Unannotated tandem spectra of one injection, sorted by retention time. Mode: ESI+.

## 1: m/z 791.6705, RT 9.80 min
117.0933 (3)
129.9910 (3)
149.1384 (3)
155.1090 (3)
227.2005 (6)
259.2493 (3)
265.2732 (4)
269.7247 (4)
276.7012 (4)
289.2487 (3)
307.2656 (5)
308.2732 (4)
309.2776 (100)
310.2812 (20)
311.2761 (5)
311.2865 (6)
353.2353 (3)
353.3063 (3)
365.1326 (8)
366.1380 (4)
379.3142 (3)
396.3527 (3)
445.3402 (3)
457.3269 (4)
457.8670 (3)
480.5154 (5)
521.4532 (5)
573.4125 (4)
676.5266 (4)
737.5560 (4)
787.5900 (5)
788.6257 (4)
789.0317 (4)
789.6322 (4)
790.1053 (3)
791.6756 (25)

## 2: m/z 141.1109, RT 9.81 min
97.0640 (5)
98.0715 (5)
112.0009 (4)
112.0514 (4)
112.0853 (62)
113.0867 (5)
122.0929 (5)
141.1126 (100)

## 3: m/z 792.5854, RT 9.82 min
127.1104 (8)
132.9913 (7)
137.0922 (7)
141.1086 (7)
150.9772 (8)
176.1355 (9)
189.1569 (7)
197.0832 (8)
207.1303 (9)
215.0621 (8)
219.1721 (10)
219.2104 (8)
227.1973 (13)
229.1642 (8)
241.2067 (9)
244.8297 (8)
268.1925 (9)
272.1991 (8)
297.2222 (8)
309.2773 (100)
310.2829 (21)
311.2922 (26)
321.2254 (8)
336.2927 (8)
364.2422 (7)
365.1213 (8)
407.2846 (8)
407.3688 (7)
495.3968 (9)
507.4525 (8)
609.3609 (7)
762.8117 (7)
789.5846 (10)
789.6572 (9)
790.6785 (94)
792.5939 (62)

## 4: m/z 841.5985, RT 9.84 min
115.1097 (34)
117.0900 (22)
173.1518 (22)
175.1300 (17)
185.1333 (10)
231.2022 (10)
235.1674 (10)
264.1352 (10)
265.9607 (18)
289.2312 (12)
319.1553 (11)
331.2314 (10)
337.0951 (12)
338.1058 (17)
347.2864 (10)
350.7816 (13)
365.1385 (14)
424.3644 (18)
498.8970 (12)
501.3759 (13)
527.3504 (14)
588.4504 (11)
627.4814 (10)
664.6160 (11)
665.6292 (10)
718.5460 (12)
830.1312 (15)
830.6407 (17)
831.1400 (10)
832.3325 (10)
837.6141 (13)
838.6363 (93)
838.7862 (12)
839.1349 (100)
839.6355 (76)

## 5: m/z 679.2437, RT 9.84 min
105.0328 (2)
141.1102 (2)
157.0915 (2)
173.1578 (3)
176.1331 (3)
269.7168 (5)
283.2640 (5)
284.2687 (3)
337.1042 (50)
338.1092 (12)
344.1737 (2)
365.0816 (2)
365.1352 (100)
366.1365 (18)
367.1440 (7)
675.8404 (2)
676.6031 (5)
677.5278 (2)
677.5756 (2)

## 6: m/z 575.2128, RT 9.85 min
127.1440 (5)
132.9867 (12)
189.0503 (5)
217.0991 (5)
233.0791 (11)
233.9078 (5)
234.0537 (5)
260.0953 (5)
261.1073 (56)
262.1118 (12)
263.1148 (5)
263.1632 (5)
263.2051 (5)
296.9070 (5)
297.2360 (5)
315.0088 (5)
328.0350 (5)
330.2099 (6)
333.2625 (5)
337.1052 (100)
338.1051 (38)
339.1137 (4)
365.1355 (43)
366.1422 (10)
367.1431 (5)
437.8872 (5)
493.0279 (5)
498.4416 (6)
534.9330 (5)
564.9418 (6)
567.3638 (5)
572.0571 (7)
572.9562 (6)
573.3937 (4)
573.4626 (6)

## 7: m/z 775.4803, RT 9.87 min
135.0051 (7)
139.9138 (7)
141.1134 (7)
177.1582 (7)
185.1317 (7)
203.1751 (7)
215.0738 (8)
217.0493 (6)
233.1742 (7)
263.2781 (7)
289.2390 (7)
302.2442 (8)
305.2067 (7)
309.2945 (8)
315.0059 (7)
315.2212 (6)
322.2562 (6)
343.2226 (9)
348.2946 (8)
351.2102 (6)
365.1332 (100)
366.1358 (12)
367.1343 (12)
368.1458 (7)
379.2798 (7)
425.3927 (7)
434.9094 (7)
507.3318 (8)
532.4346 (6)
559.9110 (6)
566.4315 (8)
572.5328 (7)
643.8416 (7)
664.9013 (6)
762.5649 (7)
768.2523 (10)

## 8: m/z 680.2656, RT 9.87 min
105.0306 (2)
116.1200 (2)
117.0894 (2)
159.9500 (2)
164.0722 (2)
173.1509 (2)
233.1695 (2)
269.7251 (2)
272.1971 (2)
283.2608 (3)
284.2698 (4)
296.9037 (2)
298.7324 (2)
300.9702 (2)
301.7225 (2)
337.1035 (61)
338.1064 (10)
339.1119 (5)
359.7636 (2)
363.9161 (2)
365.1353 (100)
365.2043 (3)
366.1379 (35)
367.1392 (6)
475.3546 (2)
513.3907 (2)
677.5259 (3)
677.6090 (3)

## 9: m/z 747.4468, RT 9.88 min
104.0650 (6)
125.9341 (7)
161.0229 (7)
163.0729 (6)
184.8890 (8)
191.1803 (8)
198.0641 (6)
205.0754 (6)
227.1223 (6)
241.2099 (7)
251.1352 (8)
270.9757 (9)
277.2277 (8)
283.2651 (7)
297.0167 (8)
298.7427 (7)
309.2771 (6)
310.2790 (10)
311.2949 (12)
337.1026 (100)
337.1976 (7)
338.1047 (16)
397.3870 (6)
402.8432 (7)
429.1530 (7)
439.9741 (8)
467.3650 (7)
472.9087 (8)
567.8282 (7)
595.7890 (6)
659.9940 (6)
661.4863 (8)
731.4467 (7)
744.6743 (6)
745.5291 (9)
745.9389 (6)

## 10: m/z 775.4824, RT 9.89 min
111.0811 (6)
115.1130 (6)
124.1155 (7)
145.0993 (6)
186.8777 (6)
212.9011 (6)
218.0813 (7)
226.9453 (6)
242.9232 (7)
243.9438 (6)
263.8664 (6)
269.2483 (7)
276.1889 (6)
291.2234 (6)
309.9938 (7)
327.2034 (7)
354.9225 (6)
360.2423 (6)
365.1338 (100)
365.2156 (5)
366.1376 (25)
367.1305 (5)
395.3578 (5)
466.9261 (7)
484.3560 (7)
570.9016 (10)
589.7908 (6)
591.5624 (5)
602.4455 (7)
627.8488 (8)
754.5967 (6)
772.6073 (10)
772.9260 (8)
773.0642 (6)

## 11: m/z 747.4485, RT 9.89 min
101.0629 (8)
115.0725 (8)
115.1151 (10)
132.9889 (8)
135.0016 (8)
144.1071 (8)
147.1155 (8)
158.9660 (11)
175.0316 (8)
233.1844 (10)
264.2672 (8)
271.0063 (9)
283.2380 (8)
309.2752 (21)
309.9843 (8)
310.2844 (9)
311.2824 (8)
320.0432 (9)
337.1019 (100)
338.1070 (29)
339.1110 (7)
359.2581 (8)
411.3549 (8)
542.3661 (8)
661.4651 (8)
680.0374 (9)
744.0280 (8)
744.3642 (8)
745.6558 (9)

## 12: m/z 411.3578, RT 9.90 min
91.0546 (7)
107.9686 (11)
133.0960 (7)
141.1086 (9)
145.9892 (6)
163.1147 (7)
213.1710 (7)
216.8529 (7)
217.1604 (9)
227.8808 (7)
236.9337 (6)
240.9812 (6)
261.1126 (7)
270.0547 (7)
271.2649 (7)
275.2695 (5)
297.0507 (7)
328.1104 (7)
366.9448 (7)
368.1187 (6)
394.3487 (6)
409.3775 (7)
411.3579 (100)

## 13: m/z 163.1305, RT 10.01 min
98.9688 (4)
101.0941 (8)
102.9536 (6)
105.0318 (100)
106.0353 (8)
107.0669 (7)
113.9588 (6)
116.9737 (5)
117.0807 (7)
118.9814 (6)
120.0791 (7)
125.9704 (6)
127.0554 (9)
127.0711 (7)
127.9736 (8)
129.9718 (6)
130.9415 (8)
133.9743 (8)
137.9932 (8)
138.9852 (9)
139.9619 (6)
142.9644 (9)
143.9962 (6)
144.9808 (6)
145.0813 (7)
147.9668 (7)
149.1177 (7)

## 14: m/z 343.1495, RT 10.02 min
105.0324 (28)
106.0353 (6)
157.1772 (5)
163.0727 (100)
163.9816 (3)
164.0750 (12)
165.0730 (3)
183.0610 (4)
183.0911 (3)
185.1119 (4)
206.9654 (3)
210.1120 (3)
226.8925 (3)
252.8876 (4)
256.9666 (4)
260.9530 (4)
263.8482 (3)
291.1939 (4)
293.2058 (3)
295.8758 (4)
313.2165 (3)
316.0518 (4)
323.0674 (3)
336.0163 (4)

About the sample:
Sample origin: Homo sapiens
Acquired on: maXis
Study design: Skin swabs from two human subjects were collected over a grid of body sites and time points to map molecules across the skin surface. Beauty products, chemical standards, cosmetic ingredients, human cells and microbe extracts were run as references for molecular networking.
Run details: material: skin swab
Data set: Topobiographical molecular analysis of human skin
